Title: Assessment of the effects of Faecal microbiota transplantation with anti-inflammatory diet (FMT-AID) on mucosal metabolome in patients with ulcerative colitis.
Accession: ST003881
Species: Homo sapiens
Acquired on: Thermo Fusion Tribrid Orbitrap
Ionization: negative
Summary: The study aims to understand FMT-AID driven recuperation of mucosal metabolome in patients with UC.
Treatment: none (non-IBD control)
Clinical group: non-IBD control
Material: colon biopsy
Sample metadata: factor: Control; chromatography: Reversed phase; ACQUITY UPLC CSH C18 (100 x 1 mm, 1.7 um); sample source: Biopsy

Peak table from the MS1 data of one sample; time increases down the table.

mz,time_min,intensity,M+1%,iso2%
104.0208,2.50,1.9e4,-,-
346.0060,2.50,1.7e4,-,-
99.9257,2.53,6.2e4,-,-
134.8648,2.53,6.1e4,-,-
187.8610,2.53,5.7e4,-,-
126.9050,2.53,4.4e4,-,-
250.9789,2.53,3.7e4,-,-
189.8580,2.53,3.4e4,-,-
125.8731,2.53,2.2e4,-,-
213.8894,2.53,2.2e4,-,-
227.0175,2.53,2.1e4,-,-
155.8656,2.53,2.1e4,-,-
174.8871,2.53,1.9e4,-,-
197.8080,2.56,1.3e5,-,-
255.8224,2.56,1.2e5,-,-
257.8195,2.56,1.1e5,-,-
195.8109,2.56,9.3e4,-,-
162.8390,2.56,9.0e4,-,-
199.8050,2.56,6.1e4,-,-
205.8398,2.56,5.3e4,-,-
143.9327,2.56,5.0e4,-,-
207.8368,2.56,4.9e4,-,-
153.8685,2.56,3.4e4,-,-
259.8165,2.56,3.2e4,-,-
263.8527,2.56,2.3e4,-,-
237.8978,2.56,1.9e4,-,-
243.9682,2.56,1.8e4,-,-
182.9911,2.59,2.7e5,-,-
233.9470,2.59,5.1e4,-,-
336.0609,2.59,4.8e4,-,-
98.0247,2.59,3.6e4,-,-
275.8456,2.59,2.5e4,-,-
291.8749,2.59,2.4e4,-,-
252.9969,2.59,2.4e4,-,-
254.9219,2.59,2.3e4,-,-
89.0268,2.59,2.1e4,-,-
277.8426,2.59,2.1e4,-,-
335.8571,2.59,1.8e4,-,-
320.0927,2.61,1.0e5,-,-
172.9623,2.61,6.2e4,-,-
305.9321,2.61,6.1e4,-,-
277.9371,2.61,4.7e4,-,-
260.9343,2.61,3.0e4,-,-
286.1049,2.61,2.5e4,-,-
327.9141,2.61,2.0e4,-,-
232.0287,2.64,6.0e4,-,-
174.0230,2.64,5.1e4,-,-
231.0149,2.64,3.1e4,-,-
244.9619,2.64,2.6e4,-,-
233.9031,2.64,2.2e4,-,-
138.9875,2.64,2.1e4,-,-
145.9236,2.64,1.8e4,-,-
355.9146,2.64,1.7e4,-,-
162.0421,2.67,6.0e4,-,-
242.0107,2.67,4.6e4,-,-
243.9319,2.67,3.9e4,-,-
481.0922,2.67,1.7e4,-,-
241.8922,2.70,1.1e5,-,-
214.9288,2.70,5.5e4,-,-
309.1097,2.70,5.1e4,-,-
451.1027,2.70,3.7e4,-,-
205.9328,2.70,2.3e4,-,-
264.1374,2.76,3.6e4,-,-
197.0317,2.79,2.8e5,-,-
281.9504,2.79,5.8e4,-,-
235.9445,2.79,5.4e4,-,-
246.1098,2.79,2.2e4,-,-
330.1313,2.79,2.0e4,-,-
554.1244,2.82,6.5e4,23,-
155.0098,2.82,4.4e4,-,-
112.9992,2.82,3.5e4,-,-
408.0686,2.82,2.1e4,-,-
122.0328,2.82,1.9e4,-,-
559.2494,2.82,1.8e4,-,-
352.1141,2.84,3.5e4,-,-
133.0505,2.84,2.0e4,-,-
403.0215,2.84,1.9e4,-,-
177.9031,2.84,1.7e4,-,-
669.0606,2.84,1.7e4,-,-
450.0355,2.90,3.4e4,-,-
386.0866,2.90,2.5e4,-,-
171.0274,2.93,1.4e5,-,-
185.9625,2.93,9.2e4,-,-
247.9627,2.93,5.7e4,-,-
173.4678,2.93,4.5e4,-,-
449.0271,2.93,3.5e4,-,-
202.9649,2.93,3.4e4,-,-
160.9986,2.93,2.6e4,-,-
188.0177,2.93,2.3e4,-,-
232.9982,2.93,2.1e4,-,-
257.9840,2.93,1.7e4,-,-
351.1132,2.96,2.6e5,-,-
345.1421,2.96,4.8e4,-,-
418.0975,2.99,1.2e5,-,-
194.9058,2.99,3.3e4,-,-
354.0619,2.99,1.9e4,-,-
635.1353,2.99,1.9e4,-,-
648.5927,3.02,3.9e4,54,-
731.1063,3.02,3.6e4,-,-
611.1163,3.02,3.1e4,-,-
161.0454,3.05,1.3e5,-,-
306.0769,3.05,7.1e4,-,-
635.1217,3.05,7.0e4,-,-
637.6018,3.05,6.6e4,63,-
687.0474,3.05,3.3e4,-,-
322.0719,3.05,3.1e4,-,-
468.0459,3.05,1.9e4,-,-
67.9056,3.08,6.5e4,-,-
709.1246,3.08,6.0e4,-,-
732.0452,3.08,4.5e4,51,-
152.9862,3.08,3.1e4,-,-
671.0746,3.08,2.3e4,-,-
199.0724,3.08,2.2e4,-,-
659.5843,3.08,2.1e4,92,-
419.1008,3.08,2.1e4,-,-
700.0344,3.08,1.7e4,-,-
664.0575,3.10,2.2e5,60,12
67.9051,3.10,1.6e5,-,-
404.1793,3.10,1.0e5,15,-
649.0930,3.10,6.6e4,40,-
318.1310,3.10,2.2e4,-,-
486.0851,3.10,2.1e4,-,-
145.0505,3.13,1.9e5,-,-
655.1100,3.13,1.8e5,22,-
275.0177,3.13,1.3e5,-,-
338.0670,3.13,4.6e4,-,-
667.0663,3.13,4.3e4,-,-
611.1752,3.13,3.8e4,-,-
68.0165,3.13,3.7e4,-,-
677.0921,3.13,3.5e4,-,-
70.3475,3.13,3.1e4,-,-
304.0613,3.13,2.2e4,-,-
116.9309,3.13,2.2e4,-,-
711.0716,3.16,5.6e4,40,-
285.0732,3.16,5.0e4,-,-
257.0781,3.16,2.4e4,-,-
147.0661,3.16,1.7e4,-,-
219.0776,3.19,4.9e4,-,-
303.0838,3.22,1.9e5,11,-
190.0721,3.22,3.7e4,-,-
325.0658,3.22,2.6e4,-,-
237.0882,3.25,7.8e4,-,-
292.1406,3.25,7.6e4,-,-
129.0556,3.28,1.1e5,-,-
123.9464,3.31,6.4e4,-,-
127.0149,3.31,5.3e4,-,-
146.9829,3.31,1.9e4,-,-
102.9335,3.31,1.7e4,-,-
162.8934,3.34,4.3e4,-,-
199.8995,3.34,2.6e4,-,-
164.9475,3.34,2.4e4,-,-
264.8823,3.34,2.2e4,-,-
256.9554,3.34,1.7e4,-,-
96.9601,3.37,2.6e5,-,-
218.0671,3.37,7.0e4,-,-
435.1199,3.37,3.0e4,-,-
116.9307,3.37,2.2e4,-,-
91.0052,3.37,2.0e4,-,-
238.9318,3.37,1.7e4,-,-
233.9310,3.39,9.4e4,-,-
136.8631,3.39,2.9e4,-,-
241.8828,3.39,2.6e4,-,-
122.8941,3.39,2.4e4,-,-
105.9358,3.39,2.2e4,-,-
371.9903,3.39,2.2e4,-,-
356.8311,3.39,2.2e4,-,-
224.9215,3.39,1.8e4,-,-
203.9364,3.39,1.8e4,-,-
158.8930,3.39,1.7e4,-,-
227.0675,3.42,2.4e5,9,-
290.0634,3.42,1.8e5,9,-
263.0444,3.42,1.8e5,8,28
144.0665,3.42,1.5e5,-,-
157.0118,3.42,1.1e5,-,-
229.8743,3.42,8.7e4,-,-
261.8513,3.42,7.1e4,-,-
119.9075,3.42,4.2e4,-,-
286.0508,3.42,4.1e4,-,-
134.8659,3.42,3.4e4,-,-
309.8800,3.42,3.3e4,-,-
275.9189,3.42,3.0e4,-,-
296.9997,3.42,2.4e4,-,-
196.8851,3.42,2.3e4,-,-
189.9316,3.42,2.1e4,-,-
148.9187,3.42,1.9e4,-,-
239.9032,3.45,3.1e5,-,-
265.8512,3.45,7.5e4,-,-
275.8800,3.45,7.3e4,-,-
352.8542,3.45,6.6e4,-,-
267.8483,3.45,4.9e4,-,-
163.9413,3.45,4.6e4,-,-
353.8965,3.45,4.6e4,-,-
205.9359,3.45,4.4e4,-,-
310.9315,3.45,3.0e4,-,-
226.9661,3.45,2.9e4,-,-
188.9492,3.45,2.9e4,-,-
125.8731,3.45,2.8e4,-,-
199.8050,3.45,2.6e4,-,-
320.8867,3.45,2.3e4,-,-
209.8338,3.45,2.2e4,-,-
